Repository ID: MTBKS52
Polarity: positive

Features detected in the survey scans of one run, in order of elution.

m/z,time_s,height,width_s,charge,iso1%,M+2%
647.580,911,2.1e1,9,-,-,-
533.435,911,1.8e1,5,-,-,-
154.963,911,1.6e1,6,-,-,-
223.984,912,5.4e1,23,-,-,-
871.420,912,5.0e1,4,-,-,-
245.874,912,4.9e1,8,-,-,-
138.982,912,3.7e1,8,-,-,-
602.513,912,3.6e1,4,-,-,-
453.760,912,3.2e1,4,-,-,-
633.371,912,3.0e1,4,-,-,-
506.443,912,2.9e1,6,-,-,-
531.233,912,2.2e1,4,-,-,-
113.520,912,1.9e1,5,-,-,-
101.971,912,1.6e1,5,-,-,-
144.983,912,5.4e1,9,-,-,-
622.571,912,4.2e1,2,-,-,-
664.607,912,3.0e1,21,-,-,-
565.507,912,2.1e1,3,-,-,-
102.132,912,1.9e1,4,-,-,-
656.575,912,1.3e1,5,-,-,-
100.016,913,6.4e1,36,-,-,-
522.465,913,5.0e1,17,-,-,-
512.477,913,3.4e1,7,-,-,-
498.466,913,3.3e1,10,-,-,-
241.884,913,2.0e1,4,-,-,-
541.530,913,2.0e1,4,-,-,-
538.487,913,5.1e1,8,-,-,-
581.526,913,1.9e1,3,-,-,-
165.991,914,5.3e1,22,-,-,-
592.535,914,4.5e1,13,-,-,-
824.478,914,4.1e1,6,-,-,-
646.574,914,3.2e1,8,-,-,-
704.631,914,1.5e1,4,-,-,-
471.295,914,4.9e1,6,-,-,-
482.433,914,3.0e1,3,-,-,-
554.373,914,2.1e1,6,-,-,-
494.770,914,1.9e1,8,-,-,-
504.424,914,1.7e1,6,-,-,-
590.202,915,6.8e1,5,-,-,-
540.505,915,4.0e1,11,-,-,-
526.503,915,3.4e1,5,-,-,-
509.248,915,2.4e1,14,-,-,-
603.380,915,1.9e1,6,-,-,-
548.475,915,5.0e1,5,-,-,-
594.549,915,4.8e1,11,-,-,-
618.544,915,3.9e1,4,-,-,-
622.587,915,3.9e1,4,-,-,-
600.507,915,3.4e1,5,-,-,-
544.452,915,2.0e1,3,-,-,-
521.459,915,1.7e1,6,-,-,-
532.236,915,1.4e1,5,-,-,-
592.524,916,4.1e1,4,-,-,-
114.019,916,3.2e1,12,-,-,-
428.278,916,1.5e1,4,-,-,-
101.013,916,3.6e1,39,-,-,-
100.963,916,2.6e1,12,-,-,-
577.501,916,2.1e1,6,-,-,-
661.590,916,1.7e1,5,-,-,-
145.957,917,5.7e1,40,-,-,-
590.517,917,4.6e1,9,-,-,-
574.482,917,3.8e1,14,-,-,-
648.583,917,3.4e1,5,-,-,-
609.559,917,2.6e1,5,-,-,-
700.617,917,1.7e1,3,-,-,-
510.473,917,4.5e1,4,-,-,-
554.517,917,4.2e1,5,-,-,-
632.546,917,3.7e1,3,-,-,-
245.871,917,3.4e1,10,-,-,-
525.494,917,2.3e1,4,-,-,-
528.501,917,1.9e1,5,-,-,-
968.495,917,1.9e1,4,-,-,-
393.186,918,5.3e1,3,-,-,-
582.178,918,3.1e1,6,-,-,-
660.587,918,2.7e1,10,-,-,-
553.513,918,2.6e1,5,-,-,-
657.206,918,1.7e1,3,-,-,-
102.133,918,1.4e1,3,-,-,-
536.473,918,5.9e1,7,-,-,-
658.568,918,2.8e1,5,-,-,-
615.536,918,2.3e1,3,-,-,-
605.540,919,2.9e1,6,-,-,-
539.497,919,2.8e1,5,-,-,-
967.467,919,2.6e1,4,-,-,-
453.752,919,2.3e1,6,-,-,-
562.094,919,2.3e1,4,-,-,-
543.172,919,2.1e1,4,-,-,-
167.991,919,1.8e1,4,-,-,-
265.245,919,1.6e1,4,-,-,-
313.891,919,1.5e1,9,-,-,-
113.523,919,1.4e1,3,-,-,-
463.267,919,5.2e1,4,-,-,-
270.270,919,4.3e1,2,-,-,-
588.507,919,3.7e1,5,-,-,-
138.983,919,3.4e1,5,-,-,-
624.593,919,2.6e1,4,-,-,-
765.390,919,2.4e1,2,-,-,-
612.590,919,2.1e1,5,-,-,-
584.565,919,1.9e1,5,-,-,-
600.367,920,5.5e1,2,-,-,-
165.988,920,3.9e1,10,-,-,-
